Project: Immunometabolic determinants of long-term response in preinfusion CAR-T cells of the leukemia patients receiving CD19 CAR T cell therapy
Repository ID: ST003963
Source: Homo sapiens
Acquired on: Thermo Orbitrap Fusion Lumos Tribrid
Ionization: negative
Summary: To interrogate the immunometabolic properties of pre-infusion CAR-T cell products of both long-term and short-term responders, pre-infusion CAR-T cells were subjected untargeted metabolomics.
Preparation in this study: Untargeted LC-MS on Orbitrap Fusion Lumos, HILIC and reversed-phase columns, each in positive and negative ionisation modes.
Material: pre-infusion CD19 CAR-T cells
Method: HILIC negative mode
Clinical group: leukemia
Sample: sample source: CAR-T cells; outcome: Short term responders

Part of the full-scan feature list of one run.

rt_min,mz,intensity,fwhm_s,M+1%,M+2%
8.67,278.9314,3.6e4,16,-,-
8.67,234.9757,2.5e5,30,-,-
8.67,217.0028,2.4e5,38,-,-
8.67,236.9711,7.6e4,27,-,-
8.67,233.9784,5.7e4,47,-,-
8.68,129.0557,1.9e5,18,-,-
8.68,267.0720,7.2e4,6,-,-
8.68,202.1120,7.0e4,4,-,-
8.68,299.0296,4.0e4,8,-,-
8.68,217.0261,3.2e4,12,-,-
8.68,357.1040,3.1e4,11,-,-
8.68,270.8984,3.0e4,5,-,-
8.68,193.0358,2.7e4,5,-,-
8.68,204.0867,2.5e4,7,-,-
8.69,194.9064,2.8e4,3,-,-
8.70,268.9420,9.1e4,32,-,-
8.71,102.0560,2.7e5,2,-,-
8.71,102.0197,9.0e4,160,-,-
8.71,201.0260,4.7e4,38,-,-
8.72,250.0307,2.1e5,2,-,-
8.72,369.0215,1.8e5,3,-,-
8.72,228.0488,1.3e5,2,-,-
8.72,165.0192,9.3e4,57,-,-
8.72,363.9750,5.8e4,2,-,-
8.72,341.9925,4.9e4,2,-,-
8.73,266.0046,2.7e5,3,-,-
8.73,114.0276,2.6e5,2,-,-
8.73,103.0037,2.0e5,3,-,-
8.73,287.9863,1.6e5,3,-,-
8.73,232.9750,1.4e5,13,-,-
8.73,298.9314,1.1e5,3,-,-
8.73,256.8955,8.3e4,2,-,-
8.73,260.9755,8.2e4,14,-,-
8.73,132.0303,6.4e4,4,-,-
8.73,274.9057,5.5e4,3,-,-
8.73,328.0584,5.3e4,5,-,-
8.73,120.9714,4.7e4,3,-,-
8.73,189.0402,3.8e4,7,-,-
8.73,105.0193,3.7e4,66,-,-
8.73,311.1686,3.3e4,6,-,-
8.73,157.0132,3.2e4,5,-,-
8.73,260.8925,2.7e4,10,-,-
8.74,198.9838,2.4e5,3,-,-
8.74,113.0213,2.1e5,2,-,-
8.74,456.8461,1.9e5,2,-,-
8.74,312.8910,1.6e5,2,-,-
8.74,175.9465,1.2e5,3,-,-
8.74,421.0056,8.4e4,2,-,-
8.74,258.9499,6.1e4,2,-,-
8.74,330.9015,6.0e4,2,-,-
8.74,466.9987,6.0e4,3,-,-
8.74,191.0302,4.4e4,5,-,-
8.74,168.9906,4.3e4,5,-,-
8.74,166.9752,3.7e4,3,-,-
8.74,256.9496,3.3e4,3,-,-
8.74,300.9318,3.0e4,3,-,-
8.75,445.0168,2.0e5,3,11,-
8.75,276.8950,2.0e5,3,-,-
8.75,356.8615,1.9e5,3,-,-
8.75,318.8766,1.7e5,3,-,-
8.75,255.9129,1.7e5,5,-,-
8.75,374.8468,1.5e5,2,-,-
8.75,202.1023,1.4e5,6,-,-
8.75,256.9100,1.2e5,17,-,-
8.75,338.9162,1.0e5,2,-,-
8.75,454.8391,1.0e5,2,-,-
8.75,88.9881,1.0e5,37,-,-
8.75,315.8796,9.3e4,2,-,-
8.75,138.9802,7.8e4,8,-,-
8.75,476.8199,6.7e4,3,-,-
8.75,232.9023,6.2e4,18,-,-
8.75,89.8136,6.2e4,3,-,-
8.75,195.0553,5.9e4,8,-,-
8.75,237.9024,5.9e4,17,-,-
8.75,556.7861,5.4e4,2,-,-
8.75,444.0326,4.9e4,2,-,-
8.75,352.8903,4.8e4,3,-,-
8.75,218.9327,4.7e4,18,-,-
8.75,454.8134,4.1e4,3,-,-
8.75,297.8685,3.0e4,3,-,-
8.75,312.8597,2.7e4,3,-,-
8.75,202.0995,1.4e5,7,-,-
8.75,210.9624,1.3e5,13,-,-
8.75,202.4738,1.3e5,3,-,-
8.75,202.1054,9.6e4,3,-,-
8.75,201.0710,9.5e4,7,-,-
8.75,632.7829,6.2e4,12,-,-
8.75,266.9673,4.7e4,6,-,-
8.75,195.0534,3.9e4,4,-,-
8.75,728.7966,2.9e4,17,-,-
8.76,534.8051,1.8e5,13,-,-
8.76,608.8369,7.8e4,10,-,-
8.76,159.9653,6.1e4,15,-,-
8.76,79.9574,6.1e4,5,-,-
8.76,238.8997,4.2e4,17,-,-
8.76,561.7350,3.8e4,13,-,-
8.77,510.8592,2.2e5,13,-,-
8.77,474.8129,1.4e5,13,-,-
8.77,296.8948,1.3e5,17,-,-
8.77,376.9267,7.5e4,9,-,-
8.77,652.7574,7.3e4,6,-,-
8.77,260.9391,6.9e4,10,-,-
8.77,178.2910,6.7e4,3,-,-
8.77,554.7792,6.3e4,8,-,-
8.77,432.8566,4.9e4,5,-,-
8.77,280.8476,3.9e4,6,-,-
8.77,418.8830,3.5e4,9,-,-
8.77,456.8034,2.7e4,6,-,-
8.78,124.1220,2.1e5,18,-,-
8.78,298.8584,1.6e5,8,-,-
8.78,326.9888,1.3e5,6,-,-
8.78,404.0537,7.7e4,6,-,-
8.78,316.9096,5.9e4,15,-,-
8.78,214.9966,5.3e4,6,-,-
8.78,398.8859,5.2e4,9,-,-
8.78,272.0890,4.6e4,6,-,-
8.78,211.0001,4.5e4,6,-,-
8.78,95.9619,3.2e4,6,-,-
8.78,194.5733,2.6e4,8,-,-
8.78,348.9712,2.6e4,8,-,-
8.78,426.0362,2.6e4,6,-,-
8.78,624.8026,2.5e4,6,-,-
8.78,174.9426,2.5e4,5,-,-
8.79,202.0518,1.2e5,4,-,-
8.79,202.0274,5.4e4,6,-,-
8.79,202.1270,4.3e4,11,-,-
8.79,116.9830,3.1e4,31,-,-
8.79,199.0359,3.0e4,14,-,-
8.79,96.7280,2.8e4,7,-,-
8.80,88.0041,2.1e5,2,-,-
8.80,97.9738,7.8e4,9,-,-
8.80,586.8549,4.6e4,5,-,-
8.80,197.8952,4.5e4,9,-,-
8.80,132.9464,3.6e4,17,-,-
8.80,706.8134,3.0e4,8,-,-
8.80,97.2123,2.9e4,4,-,-
8.80,474.9038,2.6e4,8,-,-
8.81,112.9993,2.6e5,8,-,-
8.81,202.0478,1.6e5,7,-,-
8.81,488.8774,1.3e5,5,-,-
8.81,98.0247,1.2e5,23,-,-
8.81,89.8136,5.7e4,2,-,-
8.81,634.7467,4.0e4,6,-,-
8.81,437.8274,3.0e4,6,-,-
8.81,199.1710,3.0e4,99,-,-
8.82,202.0549,1.5e5,4,-,-
8.82,194.9663,3.8e4,10,-,-
8.82,176.9544,2.5e4,6,-,-
8.83,428.8572,2.7e4,6,-,-
8.85,330.8798,4.0e4,16,-,-
8.85,448.8161,3.2e4,16,-,-
8.85,191.0098,3.1e4,9,-,-
8.85,186.9648,3.0e4,13,-,-
8.86,241.0119,1.0e5,5,-,-
8.86,312.8600,3.3e4,12,-,-
8.87,376.8359,6.5e4,6,-,-
8.87,348.8432,4.5e4,16,-,-
8.87,392.8575,4.4e4,11,-,-
8.87,338.9888,2.8e4,4,-,-
8.87,454.8135,2.5e4,10,-,-
8.88,202.0582,2.5e5,8,-,-
8.88,316.9673,1.4e5,13,-,-
8.88,273.0381,1.0e5,5,-,-
8.88,630.8188,8.7e4,12,-,-
8.88,89.8134,6.0e4,3,-,-
8.88,202.0166,4.8e4,4,-,-
8.89,96.9733,2.5e5,7,-,-
8.90,131.0350,9.1e4,7,-,-
8.90,191.0287,4.2e4,3,-,-
8.91,112.0152,1.4e5,15,-,-
8.91,312.9424,9.8e4,11,-,-
8.91,300.0490,6.8e4,7,-,-
8.91,236.9778,3.3e4,6,-,-
8.91,279.0150,3.3e4,9,-,-
8.92,318.8767,1.4e5,13,-,-
8.92,212.9806,5.0e4,4,-,-
8.92,212.9709,4.2e4,5,-,-
8.92,654.7647,3.2e4,10,-,-
8.92,251.9893,2.5e4,6,-,-
8.93,91.0302,1.5e5,16,-,-
8.93,356.8617,1.4e5,11,-,-
8.93,420.0217,1.2e5,5,-,-
8.93,178.2913,9.9e4,3,-,-
8.93,446.8202,7.1e4,15,-,-
8.93,374.8467,6.8e4,12,-,-
8.93,330.8699,4.9e4,14,-,-
8.93,428.8474,4.2e4,13,-,-
8.93,372.8578,3.9e4,2,-,-
8.93,442.0035,3.7e4,5,-,-
8.93,152.9596,3.6e4,5,-,-
8.93,184.9854,3.3e4,9,-,-
8.93,250.1448,3.0e4,13,-,-
8.93,154.0148,3.0e4,15,-,-
8.93,350.8385,2.8e4,14,-,-
8.94,532.8413,1.7e5,13,-,-
8.94,202.4724,1.6e5,6,-,-
8.94,96.9611,1.3e5,6,-,-
8.94,444.8199,9.3e4,18,-,-
8.94,202.0428,8.8e4,7,-,-
8.94,291.0833,7.8e4,5,-,-
8.94,88.0404,6.1e4,9,-,-
8.94,252.9520,3.6e4,7,-,-
8.94,306.9447,3.3e4,12,-,-
8.94,564.7788,3.3e4,9,-,-
8.94,173.0455,3.2e4,13,-,-
8.94,526.8253,3.0e4,13,-,-
8.94,131.0463,2.6e4,13,-,-
8.95,113.0214,2.5e5,5,-,-
8.95,346.8427,8.0e4,14,-,-
8.95,343.9947,5.4e4,8,-,-
8.95,652.8007,3.4e4,8,-,-
8.95,150.0018,2.8e4,9,-,-
8.95,274.9040,2.7e4,12,-,-
8.96,202.1149,7.3e4,5,-,-
8.96,131.0350,7.0e4,5,-,-
8.96,554.8234,5.8e4,7,-,-
8.96,208.9837,4.0e4,14,-,-
8.96,201.6798,3.6e4,5,-,-
8.96,334.9777,3.1e4,10,-,-
8.97,312.8911,1.1e5,9,-,-
8.97,181.0384,9.6e4,12,-,-
8.97,454.8389,7.5e4,11,-,-
8.97,168.9907,5.7e4,7,-,-
8.97,476.8201,4.4e4,9,-,-
8.97,308.8871,4.2e4,10,-,-
8.97,202.2503,4.1e4,6,-,-
8.97,579.9877,3.6e4,4,-,-
8.97,300.9317,3.0e4,9,-,-
8.97,358.8696,2.9e4,5,-,-
8.98,460.0278,1.1e5,5,-,-
8.98,202.4758,9.9e4,6,-,-
8.98,173.0091,8.4e4,45,-,-
8.98,482.0095,7.3e4,5,-,-
8.98,195.0344,6.9e4,19,-,-
8.98,156.9364,5.3e4,12,-,-
8.98,191.0097,4.2e4,25,-,-
8.98,396.8537,3.9e4,8,-,-
8.98,235.9131,3.2e4,6,-,-
8.98,311.1685,2.9e4,12,-,-
8.98,352.8614,2.7e4,10,-,-
8.98,299.9581,2.6e4,9,-,-
8.99,221.0664,2.5e4,3,-,-
9.00,456.8462,1.1e5,9,-,-
9.00,116.9286,1.0e5,11,-,-
9.00,195.0366,6.6e4,7,-,-
9.00,212.9104,5.9e4,54,-,-
9.00,236.9782,5.2e4,3,-,-
9.00,238.9106,5.0e4,7,-,-
9.00,258.9500,4.1e4,13,-,-
9.00,384.0328,3.6e4,3,-,-
9.00,256.9497,3.6e4,6,-,-
9.00,214.9967,3.4e4,3,-,-
9.00,429.0581,3.0e4,3,-,-
9.00,330.9015,3.0e4,7,-,-
9.00,253.9242,2.8e4,10,-,-
9.00,184.9863,2.8e4,4,-,-
9.00,248.8661,2.7e4,10,-,-
9.00,368.8247,2.7e4,6,-,-
9.00,73.0295,2.2e5,15,-,-
9.00,276.8951,1.7e5,11,-,-
9.00,98.9739,1.1e5,4,-,-
9.00,131.0349,7.3e4,3,-,-
9.00,298.9315,6.7e4,9,-,-
9.00,243.8636,5.2e4,11,-,-
9.00,466.8017,4.7e4,10,-,-
9.00,246.9503,3.6e4,10,-,-
9.00,468.8022,3.5e4,7,-,-
9.00,294.8805,3.5e4,8,-,-
9.00,176.9504,2.5e4,6,-,-
9.01,325.0777,2.1e5,4,-,-
9.01,356.9998,6.9e4,10,-,-
9.01,423.0547,5.3e4,3,-,-
9.01,378.9815,3.6e4,14,-,-
9.01,299.0185,2.8e4,4,-,-
9.01,426.0221,2.8e4,5,-,-
9.02,91.0302,1.3e5,6,-,-
9.02,166.9752,9.6e4,6,-,-
9.02,191.0291,5.6e4,29,-,-
9.04,202.4719,1.1e5,9,-,-
9.04,201.6810,8.1e4,5,-,-
9.04,577.0041,7.0e4,7,-,-
9.04,673.0172,6.5e4,6,-,-
9.04,271.0572,5.5e4,2,-,-
9.04,177.0342,5.3e4,39,-,-
9.04,71.0138,2.6e4,10,-,-
9.05,112.9993,2.8e5,10,-,-
9.05,88.0040,2.2e5,15,-,-
9.05,202.0512,1.7e5,5,-,-
9.05,289.0679,8.4e4,4,-,-
9.05,497.0376,6.0e4,5,-,-
9.05,463.0666,3.5e4,11,-,-
9.05,213.1506,3.3e4,4,-,-
9.06,201.6850,2.4e5,4,-,-
9.06,202.0961,2.3e5,8,-,-
9.06,439.1072,2.1e5,5,22,-
9.06,597.0224,2.1e5,7,-,-
9.06,116.0255,1.9e5,23,-,-
9.06,129.0558,1.7e5,42,-,-
9.06,553.0582,1.2e5,5,-,-
9.06,92.0254,9.8e4,161,-,-
9.06,178.2908,9.7e4,5,-,-
9.06,89.2776,8.1e4,5,-,-
9.06,617.1349,8.0e4,4,-,-
9.06,499.0444,5.2e4,6,-,-
9.06,356.1784,5.0e4,5,-,-
9.06,739.1629,4.5e4,5,-,-
9.06,413.0241,3.2e4,5,-,-
9.06,493.0365,2.9e4,5,-,-
9.06,157.0257,2.7e4,26,-,-
9.06,694.9985,2.5e4,6,-,-
9.06,77.0546,2.5e4,23,-,-
9.07,737.1985,2.3e5,4,22,-
9.07,202.4757,1.9e5,4,-,-
9.07,202.0995,1.9e5,6,-,-
9.07,202.1089,1.4e5,5,-,-
9.07,575.0402,1.4e5,6,-,-
9.07,355.0886,1.3e5,9,-,-
9.07,201.3521,1.3e5,5,-,-
9.07,202.8093,1.3e5,4,-,-
9.07,202.0454,1.3e5,4,-,-
9.07,89.2759,9.7e4,5,-,-
9.07,201.0711,9.7e4,19,-,-
9.07,723.2026,8.5e4,6,-,-
9.07,89.8136,7.0e4,5,-,-
9.07,399.0603,5.5e4,6,-,-
9.07,212.9709,5.4e4,11,-,-
9.07,606.9785,5.0e4,4,-,-
9.07,133.0021,4.0e4,12,-,-
9.07,509.0008,3.7e4,3,-,-
9.07,288.9959,3.5e4,9,-,-
9.07,151.0548,2.9e4,23,-,-
9.07,411.0232,2.9e4,5,-,-
9.08,176.0282,4.3e4,31,-,-
9.08,88.0483,3.4e4,15,-,-
9.08,125.0244,2.7e4,23,-,-
9.09,113.0214,2.8e5,5,-,-
9.09,232.9522,1.2e5,6,-,-
9.09,252.9519,8.7e4,5,-,-
9.09,131.0349,8.6e4,4,-,-
9.09,175.0248,7.5e4,4,-,-
9.09,310.9575,6.2e4,4,-,-
9.09,415.1086,3.5e4,4,-,-
9.09,598.0263,3.2e4,6,-,-
9.10,289.0331,8.6e4,6,-,-
9.10,131.0826,5.7e4,10,-,-
9.10,312.9189,5.6e4,4,-,-
9.10,89.0213,5.4e4,36,-,-
9.10,461.0782,4.4e4,12,-,-
9.10,271.0814,4.3e4,6,-,-
9.10,136.9646,3.8e4,5,-,-
9.10,520.1049,3.5e4,6,-,-
9.10,202.1401,3.1e4,5,-,-
9.11,173.1044,2.7e5,7,8,-
9.11,124.1219,2.2e5,16,-,-
9.11,94.9807,1.5e5,17,-,-
9.11,194.9366,5.9e4,7,-,-
9.11,232.9023,3.7e4,13,-,-
9.11,293.0634,3.3e4,6,-,-
9.11,294.9079,2.9e4,4,-,-
9.11,294.8805,2.9e4,6,-,-
9.11,374.8463,2.7e4,11,-,-
9.11,219.9776,2.7e4,12,-,-
9.12,88.0040,2.2e5,23,-,-
9.12,237.9887,1.6e5,16,-,-
9.12,325.0347,9.1e4,3,-,-
9.12,222.0149,4.2e4,17,-,-
9.12,236.9780,3.5e4,6,-,-
9.12,144.0303,2.8e4,46,-,-
9.12,196.9771,2.7e4,4,-,-
9.13,98.9738,7.2e4,5,-,-
9.13,316.9675,3.1e4,16,-,-
9.14,259.9705,1.3e5,14,-,-
9.14,98.0247,1.1e5,5,-,-
9.14,145.0983,9.7e4,7,-,-
9.14,202.1057,7.8e4,6,-,-
9.14,628.0575,7.3e4,4,-,-
9.14,290.9679,4.2e4,4,-,-
9.14,252.9423,3.9e4,5,-,-
9.14,198.0531,2.8e4,7,-,-
9.14,726.0346,2.7e4,3,-,-
9.15,357.9476,6.6e4,13,-,-
9.15,311.1686,3.1e4,38,-,-
9.16,202.0288,4.9e4,10,-,-
9.16,217.9893,3.6e4,14,-,-
9.16,218.0307,3.4e4,4,-,-
9.17,184.9857,1.5e5,8,-,-
9.17,467.0354,4.4e4,4,-,-
9.17,296.8948,4.2e4,12,-,-
9.17,480.1832,3.0e4,3,-,-
9.18,244.1416,7.7e4,5,-,-
9.18,243.8636,4.4e4,12,-,-
9.18,409.0756,3.1e4,13,-,-
9.18,565.0121,2.6e4,3,-,-
9.18,191.0331,2.5e4,28,-,-
9.19,116.0254,1.7e5,5,10,-
9.19,91.0302,1.4e5,5,-,-
9.19,255.9128,4.3e4,11,-,-
9.20,296.8695,4.6e4,11,-,-
9.20,258.9500,3.6e4,13,-,-
9.20,363.0348,3.4e4,4,-,-
